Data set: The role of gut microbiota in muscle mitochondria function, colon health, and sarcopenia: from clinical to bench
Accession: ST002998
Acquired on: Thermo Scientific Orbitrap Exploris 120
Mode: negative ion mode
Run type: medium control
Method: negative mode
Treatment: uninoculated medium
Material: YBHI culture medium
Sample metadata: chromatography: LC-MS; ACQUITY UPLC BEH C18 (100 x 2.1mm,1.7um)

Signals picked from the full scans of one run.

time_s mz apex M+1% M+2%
104 257.1 1.0e7 13 -
104 188.1 6.2e6 9 -
104 324.1 3.4e6 - -
104 269.1 6.0e7 12 -
104 341.1 5.8e7 27 6
104 202.1 3.0e7 8 -
104 343.1 1.9e7 13 -
104 206.1 1.8e7 9 -
104 161.0 1.6e7 11 -
104 241.1 1.4e7 11 -
104 295.1 1.0e7 16 6
104 273.1 7.9e6 12 27
104 287.1 7.9e6 - -
104 342.1 7.7e6 - -
104 303.1 4.8e6 - -
104 451.3 4.6e6 23 -
104 181.0 3.3e6 - -
105 309.1 2.0e7 10 -
105 328.2 1.9e7 16 2
105 378.2 1.2e7 21 -
105 311.1 6.5e6 - -
105 380.2 3.8e6 21 5
106 133.1 8.4e7 6 -
106 103.0 5.9e6 4 -
106 326.1 2.9e7 15 -
106 360.2 6.6e6 17 -
107 220.1 6.2e6 12 26
108 527.3 1.1e7 32 6
108 290.1 1.0e7 - -
108 140.0 5.9e6 - -
109 422.2 9.4e6 - -
109 458.2 5.3e6 24 -
109 129.0 3.6e6 - -
110 250.1 3.8e6 14 -
110 279.1 3.3e6 - -
110 243.2 9.8e7 13 -
110 263.1 4.9e7 14 -
110 158.1 2.8e7 7 -
110 87.0 1.2e7 - -
110 174.0 9.6e6 - -
111 261.1 8.0e7 11 -
111 335.1 6.7e6 15 -
111 299.1 5.8e6 15 25
111 423.2 5.4e6 - -
111 117.0 4.6e6 5 -
111 441.2 4.2e6 19 -
112 215.0 3.6e7 7 -
112 217.0 1.2e7 7 -
112 178.1 2.1e7 - -
112 316.2 8.2e6 19 -
112 179.1 7.8e6 - -
112 266.1 6.0e6 10 -
113 388.2 2.7e7 22 -
113 183.1 1.3e7 - -
113 424.2 1.3e7 18 -
113 184.1 5.1e6 - -
113 426.2 4.1e6 24 -
113 113.0 3.8e6 - -
114 176.0 1.3e7 - -
114 188.1 5.7e6 8 -
114 231.1 5.6e6 - -
114 328.2 1.3e7 18 -
114 98.0 1.1e7 - -
114 364.2 4.0e6 16 28
114 199.1 3.4e6 - -
115 172.1 3.7e7 9 -
115 130.1 4.6e6 - -
115 279.1 4.1e6 - -
116 312.2 1.8e7 17 -
116 327.1 1.5e7 - -
116 170.1 3.8e6 6 -
117 354.2 2.1e7 18 -
117 390.2 1.1e7 20 -
117 314.2 6.4e6 15 -
118 190.1 2.2e7 7 -
118 259.1 7.4e6 21 -
118 177.0 7.1e6 - -
118 229.2 2.7e8 21 1
119 459.3 3.0e7 25 8
119 207.1 2.0e7 8 -
119 388.2 1.3e7 - -
119 374.2 7.3e6 22 -
119 409.2 5.4e6 - -
119 424.2 4.6e6 - -
119 287.1 4.1e6 - -
119 265.1 4.1e6 - -
120 372.2 9.2e6 5 -
120 408.1 3.9e6 - -
121 302.2 6.5e6 31 4
122 334.2 5.0e6 18 -
122 425.2 6.6e6 24 22
122 406.1 6.4e6 22 -
122 170.1 4.9e6 7 -
123 247.1 3.9e7 10 4
123 354.2 2.6e7 18 2
123 390.2 1.3e7 18 -
123 392.2 4.2e6 20 -
125 364.2 3.9e6 20 -
126 151.0 2.1e7 5 -
126 372.2 7.7e6 18 -
127 328.2 4.6e6 14 -
127 144.1 4.5e6 6 17
127 160.0 3.5e6 - -
128 417.2 2.0e7 22 3
128 293.2 1.6e7 17 2
128 300.2 1.2e7 15 -
128 344.2 1.1e7 17 -
128 235.1 9.7e6 14 -
129 267.1 2.5e7 10 -
129 634.3 4.2e6 43 7
130 425.3 1.4e7 22 -
130 320.2 9.9e6 18 -
130 503.3 7.8e6 33 5
130 265.1 1.0e7 14 -
131 215.1 3.9e7 11 1
131 556.3 7.7e6 35 7
132 275.1 5.4e7 15 -
132 551.2 1.0e7 34 -
132 89.0 2.2e8 4 1
132 187.0 1.9e7 7 1
132 616.3 9.1e6 34 -
132 186.0 4.8e6 - -
132 318.1 3.4e6 13 -
133 340.2 3.6e7 18 2
133 376.2 8.7e6 19 -
133 681.4 4.2e6 40 9
134 122.0 8.3e6 6 -
134 409.2 1.3e7 20 -
134 402.1 3.7e6 - -
135 286.2 1.3e7 12 -
135 229.1 7.8e6 11 -
136 489.3 2.7e7 25 5
136 213.1 1.6e7 12 -
136 330.2 3.6e7 15 4
136 572.3 1.3e7 25 5
136 279.1 7.4e6 15 -
136 731.4 7.1e6 39 11
136 164.1 5.2e6 11 -
136 471.3 3.6e6 30 -
137 483.2 6.3e7 25 4
137 242.1 2.9e7 - -
137 197.1 4.2e6 9 -
138 155.0 9.2e6 6 -
138 556.2 5.9e6 25 -
138 111.0 3.7e6 - -
138 314.1 1.5e7 16 -
138 265.1 8.1e6 13 -
138 745.4 5.3e6 44 13
139 227.1 1.8e7 12 -
139 887.5 6.1e6 57 17
140 431.2 3.9e6 26 -
140 245.1 3.8e6 12 -
141 103.0 3.5e6 - -
142 201.1 6.3e7 10 -
142 326.2 2.7e7 16 -
142 235.1 1.3e7 14 -
142 362.1 4.3e6 16 26
142 558.3 4.0e6 32 14
142 259.1 6.8e7 10 -
142 231.1 4.9e7 12 -
142 519.2 2.1e7 23 9
142 586.3 1.8e7 32 7
142 221.1 1.5e7 12 -
142 491.2 6.8e6 24 -
142 187.1 4.1e6 - -
142 576.3 3.8e6 26 15
143 312.2 1.4e7 16 -
143 572.2 9.3e6 25 -
143 305.1 6.5e6 14 -
143 251.1 5.3e6 14 -
145 316.2 1.0e7 15 -
145 286.2 1.0e7 13 -
145 261.1 8.1e6 15 -
145 300.2 5.7e6 16 -
145 130.1 5.4e6 - -
145 227.1 7.9e6 - -
146 219.1 4.5e6 8 -
147 227.1 2.0e8 11 -
147 455.2 8.7e7 21 4
147 183.1 5.3e6 - -
148 540.3 8.4e6 24 6
148 347.1 3.8e6 - -
148 291.1 3.5e6 17 -
149 241.1 1.3e7 - -
149 459.2 1.0e7 24 -
150 326.2 1.2e7 17 -
150 407.2 6.3e6 17 -
150 429.2 3.3e6 18 -
151 745.4 3.5e6 45 13
151 383.2 6.2e7 20 3
151 119.0 2.8e7 4 -
151 251.1 9.9e6 13 -
151 163.1 5.0e6 - -
151 249.1 3.9e6 - -
151 193.1 3.7e6 9 -
152 231.1 2.2e7 11 -
152 342.2 8.3e6 15 -
152 130.1 6.7e6 - -
153 411.2 4.5e6 19 -
153 441.2 9.1e6 22 4
